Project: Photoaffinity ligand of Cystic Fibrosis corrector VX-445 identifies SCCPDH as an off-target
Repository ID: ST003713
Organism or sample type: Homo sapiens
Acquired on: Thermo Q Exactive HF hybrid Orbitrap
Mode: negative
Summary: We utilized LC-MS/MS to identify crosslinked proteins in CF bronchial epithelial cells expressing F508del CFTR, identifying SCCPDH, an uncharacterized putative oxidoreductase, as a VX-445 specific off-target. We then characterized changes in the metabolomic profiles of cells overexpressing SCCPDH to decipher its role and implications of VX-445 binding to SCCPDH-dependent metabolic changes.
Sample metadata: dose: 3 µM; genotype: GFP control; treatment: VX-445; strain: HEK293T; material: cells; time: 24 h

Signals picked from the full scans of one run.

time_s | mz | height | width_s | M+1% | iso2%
325 | 804.151 | 2.4e4 | 6 | - | -
325 | 803.651 | 8.7e4 | 7 | - | -
325 | 844.134 | 7.2e4 | 6 | 68 | -
325 | 970.076 | 5.7e4 | 7 | - | -
325 | 1012.057 | 4.6e4 | 6 | 91 | -
325 | 674.709 | 4.1e4 | 7 | - | -
325 | 843.632 | 2.1e5 | 8 | 73 | -
325 | 929.095 | 5.3e4 | 6 | 159 | -
325 | 131.960 | 3.4e4 | 7 | - | -
325 | 758.671 | 1.4e5 | 8 | - | -
325 | 804.648 | 8.4e4 | 7 | 18 | -
325 | 636.724 | 8.3e4 | 6 | - | -
325 | 885.115 | 5.0e4 | 6 | - | -
325 | 213.924 | 4.5e4 | 2 | - | -
325 | 801.154 | 4.4e4 | 7 | - | -
326 | 717.192 | 2.4e4 | 6 | - | -
326 | 759.670 | 1.9e5 | 8 | - | -
326 | 1011.555 | 1.2e5 | 7 | - | -
326 | 971.075 | 6.0e4 | 3 | - | -
327 | 835.645 | 3.0e4 | 6 | - | -
328 | 148.043 | 1.9e5 | 2 | - | -
328 | 919.607 | 2.7e4 | 3 | 62 | 26
329 | 232.005 | 9.6e4 | 5 | - | -
329 | 793.665 | 2.3e4 | 4 | - | -
330 | 868.640 | 2.4e4 | 5 | - | -
330 | 483.889 | 2.4e4 | 4 | - | -
330 | 616.754 | 3.8e4 | 5 | - | -
330 | 700.716 | 3.1e4 | 5 | - | -
330 | 784.679 | 3.0e4 | 4 | - | -
330 | 399.928 | 2.9e4 | 5 | - | -
331 | 333.091 | 3.2e4 | 4 | 16 | -
331 | 289.102 | 7.9e4 | 4 | 18 | -
331 | 532.793 | 5.5e4 | 5 | - | -
332 | 364.869 | 6.7e4 | 6 | - | -
332 | 448.831 | 5.7e4 | 5 | - | -
332 | 196.946 | 3.1e4 | 5 | - | -
332 | 152.986 | 3.9e4 | 4 | - | -
333 | 280.908 | 5.7e4 | 6 | - | -
333 | 216.031 | 2.9e4 | 5 | - | -
334 | 264.934 | 2.5e4 | 3 | - | -
334 | 208.072 | 2.3e4 | 8 | - | -
334 | 432.857 | 2.3e4 | 4 | - | -
334 | 348.896 | 2.6e4 | 3 | - | -
334 | 167.020 | 8.8e4 | 3 | - | -
335 | 225.061 | 5.2e4 | 7 | - | -
335 | 179.055 | 1.8e5 | 6 | 6 | -
335 | 269.088 | 9.2e4 | 2 | 10 | -
335 | 161.045 | 2.2e4 | 5 | - | -
336 | 312.076 | 2.8e4 | 2 | - | -
336 | 119.034 | 2.7e4 | 6 | - | -
336 | 328.107 | 2.2e4 | 6 | - | -
336 | 128.034 | 6.3e4 | 7 | - | -
336 | 266.088 | 4.1e4 | 4 | - | -
336 | 310.114 | 2.9e4 | 2 | - | -
336 | 341.039 | 2.6e4 | 4 | - | -
336 | 299.121 | 2.2e4 | 4 | - | -
336 | 132.012 | 5.1e4 | 12 | - | -
336 | 469.283 | 2.8e4 | 3 | - | -
336 | 105.019 | 2.2e4 | 3 | - | -
337 | 217.082 | 6.4e4 | 4 | 9 | -
337 | 132.029 | 7.1e4 | 3 | - | -
337 | 203.067 | 6.5e4 | 4 | - | -
337 | 555.483 | 6.2e4 | 3 | 25 | -
337 | 187.108 | 5.3e4 | 4 | - | -
337 | 187.072 | 1.4e5 | 4 | 8 | -
337 | 206.103 | 1.4e5 | 3 | 12 | -
337 | 173.056 | 5.4e4 | 4 | - | -
337 | 275.089 | 5.3e4 | 4 | 14 | -
337 | 317.099 | 2.8e4 | 5 | - | -
338 | 385.322 | 7.1e4 | 4 | 19 | -
338 | 473.245 | 6.3e4 | 4 | 19 | -
338 | 246.062 | 6.0e4 | 4 | - | -
338 | 173.008 | 5.6e4 | 3 | - | -
338 | 101.024 | 4.7e4 | 5 | - | -
338 | 175.035 | 4.0e4 | 3 | - | -
338 | 216.163 | 1.9e5 | 4 | 11 | -
338 | 106.040 | 1.3e5 | 1 | - | -
338 | 259.130 | 3.4e4 | 4 | - | -
338 | 286.076 | 2.4e4 | 4 | - | -
338 | 138.970 | 4.8e4 | 3 | - | -
338 | 289.068 | 3.1e4 | 4 | - | -
338 | 94.981 | 2.7e4 | 3 | - | -
338 | 96.960 | 2.2e4 | 4 | - | -
338 | 220.987 | 5.4e4 | 4 | - | -
338 | 146.081 | 5.3e4 | 4 | - | -
338 | 243.062 | 4.9e4 | 4 | - | -
338 | 197.149 | 3.1e4 | 4 | - | -
338 | 147.029 | 3.1e4 | 5 | - | -
338 | 130.992 | 3.1e4 | 28 | - | -
338 | 214.153 | 2.4e4 | 4 | - | -
339 | 285.073 | 2.2e5 | 4 | - | -
339 | 302.099 | 1.9e5 | 4 | 12 | -
339 | 235.003 | 5.2e4 | 5 | - | -
339 | 378.098 | 4.2e4 | 4 | - | -
339 | 154.965 | 4.1e4 | 4 | - | -
339 | 283.147 | 2.4e4 | 6 | - | -
339 | 92.996 | 8.9e4 | 22 | - | -
339 | 217.012 | 4.3e4 | 4 | - | -
339 | 176.997 | 2.9e4 | 23 | - | -
339 | 185.006 | 6.1e4 | 5 | - | -
339 | 170.987 | 3.3e4 | 28 | - | -
339 | 191.019 | 2.7e4 | 4 | - | -
339 | 317.007 | 2.2e4 | 6 | - | -
339 | 490.224 | 7.8e4 | 3 | 19 | -
339 | 240.051 | 3.8e4 | 4 | - | -
339 | 110.024 | 2.6e4 | 4 | - | -
339 | 512.206 | 2.3e4 | 3 | - | -
340 | 202.997 | 1.7e5 | 4 | 6 | -
340 | 167.015 | 2.3e4 | 3 | - | -
340 | 231.931 | 9.9e4 | 6 | - | -
340 | 96.969 | 6.0e4 | 22 | - | -
340 | 256.059 | 3.9e4 | 6 | - | -
340 | 325.065 | 3.6e4 | 7 | - | -
340 | 267.010 | 2.7e4 | 5 | - | -
340 | 187.941 | 2.6e4 | 5 | - | -
340 | 285.000 | 2.6e4 | 5 | - | -
341 | 188.981 | 9.1e4 | 3 | - | -
341 | 82.954 | 4.3e4 | 3 | - | -
341 | 304.079 | 3.0e4 | 5 | - | -
341 | 116.928 | 9.0e4 | 19 | - | -
341 | 367.004 | 2.2e4 | 9 | - | -
341 | 144.991 | 3.4e4 | 27 | - | -
341 | 342.044 | 1.0e5 | 4 | - | -
341 | 358.018 | 3.5e4 | 5 | - | -
341 | 78.959 | 2.2e4 | 20 | - | -
342 | 405.016 | 2.5e4 | 32 | - | -
344 | 293.049 | 2.8e4 | 18 | - | -
344 | 217.029 | 6.1e4 | 16 | - | -
344 | 190.928 | 5.6e4 | 13 | - | -
345 | 71.014 | 3.2e4 | 18 | - | -
345 | 225.061 | 6.9e4 | 15 | 9 | -
345 | 161.045 | 2.6e4 | 18 | - | -
345 | 226.995 | 2.5e4 | 28 | - | -
346 | 179.056 | 2.0e5 | 19 | - | -
346 | 215.032 | 1.8e5 | 16 | - | -
346 | 146.938 | 3.2e4 | 19 | - | -
346 | 289.102 | 2.8e4 | 6 | - | -
347 | 269.088 | 5.4e4 | 13 | 12 | -
347 | 102.957 | 2.9e4 | 14 | - | -
349 | 134.864 | 7.2e4 | 15 | - | -
349 | 134.865 | 4.6e4 | 15 | - | -
349 | 136.862 | 3.7e4 | 13 | - | -
350 | 132.867 | 1.3e5 | 14 | - | -
350 | 242.052 | 2.8e4 | 16 | - | -
350 | 174.955 | 4.4e4 | 15 | - | -
351 | 241.010 | 3.1e4 | 27 | - | -
352 | 270.052 | 2.3e4 | 8 | - | -
353 | 291.007 | 3.5e4 | 29 | - | -
353 | 152.996 | 2.7e4 | 27 | - | -
354 | 146.965 | 4.0e4 | 11 | - | -
354 | 259.001 | 3.7e4 | 27 | - | -
354 | 273.017 | 2.8e4 | 27 | - | -
354 | 84.009 | 2.4e4 | 21 | - | -
355 | 264.028 | 3.6e4 | 6 | - | -
355 | 323.013 | 3.1e4 | 31 | - | -
355 | 238.025 | 3.0e4 | 5 | - | -
355 | 399.096 | 4.3e4 | 3 | 20 | -
356 | 300.025 | 2.2e4 | 4 | - | -
356 | 360.130 | 4.1e4 | 5 | 22 | -
356 | 265.044 | 4.6e4 | 3 | - | -
356 | 209.004 | 2.6e4 | 27 | - | -
357 | 172.957 | 4.4e4 | 4 | - | -
357 | 405.104 | 2.9e4 | 4 | - | -
357 | 451.110 | 3.3e4 | 4 | 24 | -
357 | 316.041 | 1.3e5 | 6 | 13 | -
357 | 519.097 | 3.9e4 | 3 | 19 | -
357 | 157.011 | 3.9e4 | 3 | - | -
357 | 355.020 | 3.1e4 | 30 | - | -
357 | 587.086 | 2.6e4 | 2 | 26 | -
357 | 368.999 | 2.3e4 | 30 | - | -
358 | 384.029 | 1.1e5 | 3 | 19 | -
358 | 129.975 | 4.7e4 | 3 | - | -
358 | 270.036 | 2.4e4 | 4 | - | -
358 | 452.017 | 9.6e4 | 3 | 20 | -
358 | 192.109 | 1.2e5 | 5 | 8 | -
358 | 184.058 | 8.8e4 | 5 | 9 | -
358 | 520.004 | 6.8e4 | 3 | 22 | -
358 | 587.992 | 5.5e4 | 3 | 22 | -
358 | 308.998 | 2.8e4 | 31 | - | -
358 | 396.071 | 2.6e4 | 4 | - | -
359 | 116.071 | 1.5e5 | 12 | 7 | -
359 | 523.996 | 2.3e4 | 4 | - | -
359 | 655.980 | 4.3e4 | 3 | 24 | -
359 | 659.973 | 3.4e4 | 3 | - | -
359 | 532.047 | 3.0e4 | 4 | - | -
359 | 723.968 | 4.8e4 | 3 | 19 | -
359 | 600.035 | 3.4e4 | 4 | - | -
359 | 791.955 | 2.8e4 | 3 | - | -
359 | 464.059 | 2.4e4 | 5 | - | -
360 | 124.121 | 2.1e5 | 10 | 6 | -
360 | 668.023 | 3.6e4 | 3 | - | -
360 | 803.998 | 3.5e4 | 3 | - | -
360 | 736.010 | 3.3e4 | 3 | - | -
360 | 591.985 | 2.8e4 | 3 | - | -
360 | 798.430 | 3.2e4 | 3 | - | -
360 | 866.418 | 3.0e4 | 3 | - | -
360 | 696.448 | 2.4e4 | 4 | - | -
360 | 726.416 | 2.2e4 | 5 | - | -
361 | 900.412 | 3.0e4 | 3 | - | -
361 | 764.436 | 4.2e4 | 3 | - | -
